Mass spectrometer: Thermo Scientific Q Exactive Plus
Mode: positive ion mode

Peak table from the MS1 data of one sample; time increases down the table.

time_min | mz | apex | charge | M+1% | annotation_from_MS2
13.80 | 525.398 | 1.2e7 | 1 | 29 | C27H57O9+
13.80 | 786.201 | 4.6e6 | 1 | 45 |
13.81 | 434.321 | 5.2e6 | 2 | 45 |
13.82 | 498.399 | 3.8e8 | 1 | 29 |
13.82 | 503.354 | 1.9e7 | 1 | 28 |
13.82 | 481.372 | 1.8e7 | 1 | 27 |
13.85 | 454.373 | 5.2e8 | 1 | 25 |
13.85 | 459.328 | 3.9e7 | 1 | 25 |
13.85 | 437.346 | 3.4e7 | 1 | 23 |
13.85 | 482.404 | 4.6e6 | 1 | 29 | C25H56NO7+
13.86 | 584.435 | 6.8e6 | 1 | 28 | C29H62NO10+
13.86 | 762.555 | 6.1e6 | 1 | 45 |
13.87 | 410.347 | 4.2e8 | 1 | 23 |
13.87 | 415.302 | 5.8e7 | 1 | 25 |
13.87 | 393.320 | 4.6e7 | 1 | 19 |
13.87 | 718.529 | 1.5e7 | 1 | 36 | C35H76NO13+
13.87 | 438.378 | 5.1e6 | 1 | 20 |
13.89 | 674.503 | 3.1e7 | 1 | 38 |
13.89 | 540.409 | 1.4e7 | 1 | 36 |
13.89 | 110.020 | 1.2e7 | - | - |
13.90 | 366.321 | 1.1e8 | 1 | 21 |
13.90 | 349.294 | 3.6e7 | 1 | 21 |
13.90 | 371.276 | 1.6e7 | 1 | 24 |
13.91 | 630.477 | 5.4e7 | 1 | 34 |
13.91 | 635.433 | 4.2e6 | 1 | 29 |
13.93 | 586.451 | 8.7e7 | 1 | 33 |
13.93 | 322.295 | 2.7e7 | 1 | 18 | C17H40NO4+
13.93 | 496.383 | 1.9e7 | 1 | 28 |
13.93 | 305.268 | 1.7e7 | 1 | 18 | C17H37O4+
13.93 | 591.406 | 7.4e6 | 1 | 31 |
13.93 | 327.250 | 5.1e6 | - | - |
13.93 | 349.273 | 4.6e6 | 1 | 21 |
13.94 | 283.263 | 1.4e8 | 1 | 20 |
13.94 | 471.346 | 3.4e7 | 1 | 33 | C30H47O4+
13.94 | 265.252 | 2.2e7 | 1 | 19 | C18H33O+
13.95 | 542.425 | 1.5e8 | 1 | 30 |
13.95 | 452.357 | 2.4e7 | 1 | 27 |
13.95 | 547.380 | 1.0e7 | 1 | 27 |
13.95 | 525.398 | 5.2e6 | 1 | 23 |
13.95 | 485.355 | 4.6e6 | 2 | 63 |
13.97 | 498.399 | 2.2e8 | 1 | 28 |
13.97 | 503.354 | 1.5e7 | 1 | 27 |
13.97 | 481.372 | 9.7e6 | 1 | 29 |
13.98 | 454.373 | 2.8e8 | 1 | 26 | C23H52NO7+
13.98 | 437.346 | 1.4e7 | 1 | 29 |
13.98 | 463.342 | 8.9e6 | 2 | 49 |
13.99 | 410.347 | 2.8e8 | 1 | 23 | C21H48NO6+
13.99 | 366.321 | 1.0e8 | 1 | 21 |
13.99 | 415.302 | 4.7e7 | 1 | 23 |
13.99 | 349.294 | 3.9e7 | 1 | 20 |
13.99 | 459.328 | 3.2e7 | 1 | 25 |
13.99 | 393.320 | 3.1e7 | 1 | 20 |
13.99 | 408.331 | 2.4e7 | 1 | 22 | C21H46NO6+
13.99 | 322.295 | 2.0e7 | 1 | 18 |
13.99 | 371.276 | 1.9e7 | 1 | 22 |
13.99 | 305.268 | 1.7e7 | 1 | 19 |
13.99 | 327.250 | 8.6e6 | 1 | 15 |
13.99 | 688.519 | 6.0e6 | 1 | 43 |
13.99 | 438.378 | 4.0e6 | 1 | 22 |
14.00 | 441.329 | 1.6e7 | 2 | 42 |
14.02 | 324.289 | 6.9e7 | 1 | 21 | C20H38NO2+
14.02 | 644.493 | 1.0e7 | 1 | 33 |
14.03 | 364.305 | 8.7e6 | 1 | 21 | C19H42NO5+
14.03 | 820.597 | 7.5e6 | 1 | 42 |
14.03 | 419.316 | 5.9e6 | 2 | 49 |
14.06 | 776.571 | 1.1e7 | 1 | 42 |
14.07 | 299.258 | 2.6e7 | 1 | 19 | C18H35O3+
14.07 | 321.240 | 7.6e6 | 1 | 17 |
14.07 | 281.247 | 4.7e6 | 1 | 15 | C18H33O2+
14.08 | 732.545 | 2.4e7 | 1 | 40 |
14.08 | 600.467 | 1.7e7 | 1 | 35 |
14.11 | 688.519 | 5.5e7 | 1 | 38 |
14.11 | 557.444 | 1.0e7 | 1 | 20 |
14.12 | 524.370 | 5.4e6 | 1 | 28 | LPC 18:0, C26H54NO7P [M+H]+
14.13 | 644.493 | 9.3e7 | 1 | 36 |
14.13 | 649.448 | 5.7e6 | 1 | 36 |
14.15 | 500.321 | 3.9e6 | 1 | 28 |
14.16 | 110.020 | 1.1e7 | - | - |
14.17 | 600.467 | 1.6e8 | 1 | 34 |
14.17 | 605.422 | 9.6e6 | 1 | 29 |
14.20 | 556.441 | 3.0e8 | 1 | 32 |
14.20 | 561.396 | 1.6e7 | 1 | 29 |
14.20 | 539.414 | 6.4e6 | 1 | 34 |
14.21 | 642.477 | 5.2e6 | 1 | 34 |
14.23 | 512.414 | 4.6e8 | 1 | 30 |
14.23 | 517.370 | 2.5e7 | 1 | 31 |
14.23 | 495.388 | 1.2e7 | 1 | 31 |
14.23 | 462.352 | 6.2e6 | 2 | 44 |
14.24 | 732.545 | 5.2e6 | 1 | 41 |
14.25 | 598.451 | 8.0e6 | 1 | 32 |
14.27 | 468.388 | 3.7e8 | 1 | 27 |
14.27 | 473.344 | 4.5e7 | 1 | 26 |
14.27 | 451.362 | 1.5e7 | 1 | 28 |
14.27 | 111.020 | 5.2e6 | - | - |
14.27 | 496.419 | 4.5e6 | 1 | 30 |
14.28 | 554.425 | 1.4e7 | 1 | 32 |
14.28 | 688.519 | 9.8e6 | 1 | 38 |
14.28 | 441.372 | 7.0e6 | 1 | 33 | C30H49O2+
14.29 | 424.362 | 3.5e8 | 1 | 24 |
14.29 | 429.318 | 5.2e7 | 1 | 23 |
